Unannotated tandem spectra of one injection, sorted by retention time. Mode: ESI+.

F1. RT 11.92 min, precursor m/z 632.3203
(135.016,108),
(163.005,86),
(209.091,49),
(237.153,39),
(265.203,40),
(273.255,42),
(291.304,42),
(341.315,232),
(342.322,78),
(347.340,65),
(419.238,132),
(447.235,999),
(453.226,284),
(503.366,34),
(519.328,34),
(520.351,33),
(521.290,999),
(541.404,51),
(545.375,35),
(546.340,34),
(547.424,39),
(557.565,39),
(570.781,104),
(571.551,374),
(572.412,49),
(575.419,55),
(576.306,63),
(586.227,33),
(595.773,33),
(596.693,39),
(597.341,488),
(613.562,77),
(614.435,295),
(615.347,350),
(623.289,306),
(623.929,79)

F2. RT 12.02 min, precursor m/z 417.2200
(119.085,999),
(120.089,600),
(121.092,174),
(133.064,31),
(205.086,32),
(223.096,30),
(288.289,30),
(346.973,65),
(417.226,115)

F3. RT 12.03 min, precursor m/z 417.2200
(91.054,32),
(119.060,999),
(120.061,687),
(121.040,173),
(127.001,70),
(128.007,42),
(133.025,59),
(134.010,34),
(278.155,47),
(279.094,72),
(288.266,32),
(295.097,61),
(296.097,166),
(297.109,257),
(361.153,59),
(399.246,237),
(400.235,65),
(401.017,39)

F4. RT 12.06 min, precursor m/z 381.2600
(126.934,33),
(133.064,88),
(142.883,40),
(157.101,42),
(171.062,80),
(185.095,197),
(233.068,41),
(262.148,63),
(279.156,309),
(280.159,560),
(281.162,294),
(327.027,37),
(329.243,81),
(333.969,38),
(335.201,53),
(345.242,57),
(363.199,109),
(381.257,999)

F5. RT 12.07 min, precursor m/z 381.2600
(185.051,200),
(255.174,33),
(261.209,113),
(279.108,207),
(280.139,355),
(281.114,125),
(291.163,61),
(293.172,34),
(305.221,31),
(307.149,87),
(311.215,43),
(321.168,94),
(323.225,31),
(325.140,201),
(335.196,303),
(337.303,35),
(339.216,48),
(345.287,110),
(346.302,92),
(349.200,125),
(350.307,43),
(351.275,42),
(353.282,84),
(362.211,86),
(363.225,999),
(364.200,359)

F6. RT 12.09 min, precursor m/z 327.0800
(133.090,35),
(183.172,36),
(187.042,34),
(209.130,71),
(210.090,43),
(221.113,147),
(223.049,51),
(227.135,33),
(235.202,48),
(251.012,149),
(253.147,625),
(254.051,61),
(257.093,199),
(267.214,45),
(269.255,48),
(270.133,63),
(271.112,385),
(281.118,737),
(282.176,90),
(283.085,144),
(285.160,70),
(291.189,555),
(294.187,69),
(295.190,46),
(299.222,93),
(308.169,113),
(309.173,999),
(310.194,116)

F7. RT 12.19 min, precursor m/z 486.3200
(227.140,57),
(319.124,33),
(329.154,32),
(339.269,73),
(395.281,77),
(396.237,138),
(397.213,512),
(399.201,44),
(412.211,92),
(426.230,33),
(430.288,34),
(431.205,45),
(440.229,105),
(450.331,43),
(451.258,36),
(468.329,327),
(469.253,999)

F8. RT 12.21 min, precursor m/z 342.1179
(97.019,389),
(98.030,504),
(110.013,37),
(116.007,452),
(128.012,54),
(133.029,999),
(149.996,250),
(151.050,313),
(171.145,31),
(178.083,125),
(205.047,49),
(207.063,53),
(235.116,212),
(236.086,165),
(237.176,51),
(243.090,34),
(248.144,79),
(265.097,416),
(266.067,196),
(269.111,39),
(271.169,31),
(281.167,97),
(285.135,141),
(286.150,82),
(295.231,51),
(296.158,131),
(297.185,41),
(299.169,38),
(305.172,57),
(306.226,54),
(307.214,33),
(313.171,50),
(323.205,519),
(324.167,767),
(325.182,203),
(326.978,32)

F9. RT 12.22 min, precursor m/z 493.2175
(107.049,37),
(120.081,46),
(135.080,999),
(173.096,117),
(184.073,57),
(191.106,39),
(209.117,356),
(219.149,50),
(247.144,57),
(267.149,41),
(295.144,46),
(325.179,165),
(357.148,33),
(493.217,51)

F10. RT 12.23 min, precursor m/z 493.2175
(107.051,47),
(135.024,624),
(159.037,117),
(173.117,70),
(184.044,74),
(191.138,47),
(207.127,107),
(209.073,607),
(307.273,55),
(325.154,810),
(327.194,353),
(335.177,50),
(341.996,74),
(346.181,186),
(357.172,92),
(379.201,46),
(394.136,361),
(405.370,62),
(419.222,113),
(423.247,115),
(433.190,112),
(437.251,134),
(447.352,130),
(448.289,64),
(449.322,68),
(451.222,49),
(457.255,221),
(458.281,97),
(461.189,78),
(465.275,765),
(471.966,62),
(474.447,172),
(475.332,989),
(476.258,999),
(484.164,84),
(484.873,167)

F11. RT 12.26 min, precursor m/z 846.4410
(531.492,78),
(563.449,47),
(564.308,67),
(586.635,42),
(605.535,64),
(611.413,52),
(618.787,57),
(629.453,48),
(631.995,58),
(639.680,44),
(660.678,43),
(661.647,999),
(687.757,46),
(693.422,41),
(710.512,55),
(717.100,56),
(727.415,51),
(731.490,74),
(733.469,50),
(748.700,41),
(755.570,64),
(760.384,45),
(761.395,48),
(762.351,97),
(776.309,48),
(783.731,103),
(786.603,48),
(793.661,68),
(800.525,118),
(801.452,49),
(811.451,355),
(825.323,62),
(827.682,208),
(828.701,218),
(829.534,399),
(837.392,83)

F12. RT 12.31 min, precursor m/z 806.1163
(141.070,36),
(184.073,140),
(185.059,168),
(197.071,86),
(201.037,34),
(233.026,406),
(244.088,59),
(260.084,38),
(336.113,44),
(504.171,62),
(568.133,303),
(584.125,37),
(632.095,513),
(661.175,33),
(681.072,78),
(697.125,31),
(708.127,71),
(725.128,239),
(789.090,999)

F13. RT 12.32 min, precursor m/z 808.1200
(129.070,43),
(141.070,72),
(161.194,35),
(169.065,66),
(184.073,999),
(185.059,222),
(185.075,43),
(186.061,54),
(191.828,48),
(197.071,74),
(218.200,43),
(233.026,121),
(234.033,52),
(235.021,53),
(244.086,42),
(246.151,35),
(260.085,59),
(274.903,35),
(293.934,40),
(399.232,42),
(537.913,46),
(568.130,121),
(569.143,57),
(570.138,154),
(581.511,39),
(584.122,59),
(586.134,59),
(607.949,47),
(619.097,45),
(632.094,103),
(633.105,45),
(634.096,336),
(710.129,107),
(722.278,48),
(763.996,37),
(791.088,137)

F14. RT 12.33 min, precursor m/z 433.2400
(98.984,738),
(119.085,999),
(133.065,48),
(165.066,118),
(173.080,70),
(177.091,48),
(191.107,52),
(192.110,37),
(208.953,72),
(210.950,109),
(253.133,77),
(259.169,85),
(283.144,42),
(299.139,62),
(313.213,39),
(359.219,46)

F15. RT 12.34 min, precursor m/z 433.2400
(119.027,187),
(173.080,36),
(209.106,73),
(223.172,32),
(253.130,125),
(259.200,78),
(265.226,83),
(283.173,166),
(288.322,31),
(299.171,70),
(315.093,33),
(319.002,95),
(320.914,344),
(322.965,201),
(331.236,32),
(333.173,39),
(345.239,49),
(359.181,205),
(363.175,132),
(370.300,31),
(373.210,80),
(377.189,158),
(387.116,107),
(389.225,34),
(391.236,59),
(397.231,131),
(398.219,168),
(405.277,63),
(415.239,791),
(416.229,999),
(417.223,31),
(424.329,33),
(424.980,51)

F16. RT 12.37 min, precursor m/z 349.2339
(249.144,722),
(261.156,35),
(279.116,999),
(279.735,49),
(319.200,60),
(321.223,70),
(331.192,190)

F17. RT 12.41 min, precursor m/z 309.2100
(115.039,294),
(165.054,94),
(175.112,50),
(193.122,124),
(197.081,33),
(203.106,46),
(221.117,999),
(221.145,39),
(253.143,851),
(277.179,62),
(309.206,211)

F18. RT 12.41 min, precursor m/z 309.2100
(115.060,67),
(161.066,32),
(193.045,54),
(221.064,646),
(227.194,32),
(231.111,32),
(253.085,999),
(263.213,102),
(277.133,553),
(291.164,121)

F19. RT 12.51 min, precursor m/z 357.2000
(167.068,46),
(179.068,110),
(217.041,75),
(221.151,999),
(222.155,76),
(249.146,559),
(250.149,51),
(287.119,43),
(291.229,67),
(319.224,648),
(320.227,66),
(321.230,37),
(357.199,46)

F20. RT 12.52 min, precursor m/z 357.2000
(287.099,111),
(319.212,999),
(320.202,139),
(321.205,67),
(339.227,34)

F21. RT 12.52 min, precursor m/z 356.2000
(215.044,41),
(221.151,151),
(222.154,222),
(249.146,141),
(250.149,291),
(285.009,32),
(286.009,83),
(286.126,42),
(292.232,30),
(319.223,31),
(320.227,999),
(356.203,166)

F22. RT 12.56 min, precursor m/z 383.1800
(119.048,999),
(132.999,75),
(157.054,52),
(173.050,53),
(185.023,148),
(186.046,187),
(187.041,103),
(203.041,40),
(215.040,125),
(233.054,140),
(235.056,40),
(301.107,68),
(313.110,82),
(317.172,40),
(327.125,118),
(337.213,125),
(339.193,37),
(347.189,524),
(353.155,57),
(355.190,63),
(364.221,83),
(365.216,550),
(366.222,61)

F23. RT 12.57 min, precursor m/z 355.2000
(119.085,30),
(179.067,44),
(215.044,76),
(221.151,448),
(249.145,471),
(285.123,67),
(291.229,46),
(319.223,999),
(355.200,187)

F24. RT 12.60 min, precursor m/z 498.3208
(102.107,96),
(228.051,113),
(243.159,38),
(272.091,122),
(273.159,128),
(285.191,36),
(303.099,57),
(313.235,197),
(333.203,35),
(357.268,188),
(363.148,63),
(364.169,111),
(377.158,37),
(378.246,81),
(381.180,38),
(387.288,49),
(392.138,36),
(393.213,44),
(421.166,979),
(422.163,552),
(424.364,43),
(425.253,39),
(433.160,53),
(435.310,97),
(441.199,221),
(442.244,209),
(452.257,134),
(455.382,78),
(461.650,50),
(462.353,157),
(463.237,142),
(480.258,999),
(481.291,598),
(489.138,72),
(489.902,87),
(498.318,99)

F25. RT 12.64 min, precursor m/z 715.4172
(221.091,169),
(249.090,126),
(319.191,999),
(669.348,30),
(680.450,79),
(697.312,106),
(698.354,354)

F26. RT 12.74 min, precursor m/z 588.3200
(133.065,118),
(134.068,57),
(135.080,999),
(136.084,561),
(137.087,75),
(173.096,94),
(174.099,73),
(191.107,64),
(192.110,51),
(285.148,244),
(286.152,384),
(287.155,230),
(325.180,206),
(326.183,402),
(327.186,313),
(420.225,40),
(421.228,61),
(571.296,839)

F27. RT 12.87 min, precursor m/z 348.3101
(86.108,47),
(122.085,132),
(162.127,35),
(166.136,362),
(196.180,34),
(210.250,58),
(213.160,50),
(224.257,108),
(227.127,42),
(233.150,61),
(240.212,53),
(242.256,61),
(248.269,41),
(249.141,81),
(254.135,39),
(256.260,890),
(259.275,36),
(260.327,94),
(261.236,39),
(264.253,69),
(265.138,45),
(268.314,63),
(274.199,102),
(278.229,89),
(292.212,500),
(300.291,530),
(302.249,57),
(303.309,35),
(304.321,57),
(306.179,193),
(312.213,43),
(313.299,139),
(318.272,106),
(320.234,93),
(330.229,999),
(331.292,551)

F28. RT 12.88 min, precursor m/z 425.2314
(119.050,999),
(133.012,123),
(141.029,80),
(151.035,45),
(159.072,32),
(161.103,112),
(171.070,45),
(187.072,87),
(215.068,259),
(233.096,60),
(275.120,203),
(291.141,214),
(365.174,36),
(390.330,52),
(407.285,72),
(408.340,151)

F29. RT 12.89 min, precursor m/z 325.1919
(135.042,450),
(173.091,51),
(269.135,999),
(293.146,34),
(307.212,238)

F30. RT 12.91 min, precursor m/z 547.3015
(119.067,49),
(207.947,249),
(209.057,46),
(219.150,69),
(221.233,67),
(233.128,666),
(251.171,53),
(259.189,56),
(273.135,322),
(275.137,62),
(279.158,64),
(315.250,68),
(362.369,65),
(393.213,170),
(411.144,71),
(412.181,48),
(413.263,63),
(427.210,136),
(441.153,56),
(442.290,74),
(456.323,95),
(459.384,61),
(460.327,173),
(477.259,72),
(482.298,93),
(487.290,61),
(491.247,158),
(501.316,183),
(511.384,211),
(512.335,117),
(515.343,60),
(517.297,605),
(519.245,126),
(529.309,869),
(530.297,999),
(538.462,272)

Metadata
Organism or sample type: Homo sapiens
Instrument: LTQ Orbitrap Velos
Study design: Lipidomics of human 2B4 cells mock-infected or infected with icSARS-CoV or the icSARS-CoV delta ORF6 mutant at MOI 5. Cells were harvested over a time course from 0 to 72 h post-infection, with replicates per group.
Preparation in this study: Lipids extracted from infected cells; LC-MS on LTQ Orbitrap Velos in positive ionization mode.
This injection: dose: MOI 5; time: 48 h post-infection; material: cells; treatment: mock infection; strain: 2B4; method: lipidomics, positive ionization, LTQ Orbitrap Velos
Title: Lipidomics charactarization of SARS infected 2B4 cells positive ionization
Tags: proteomics
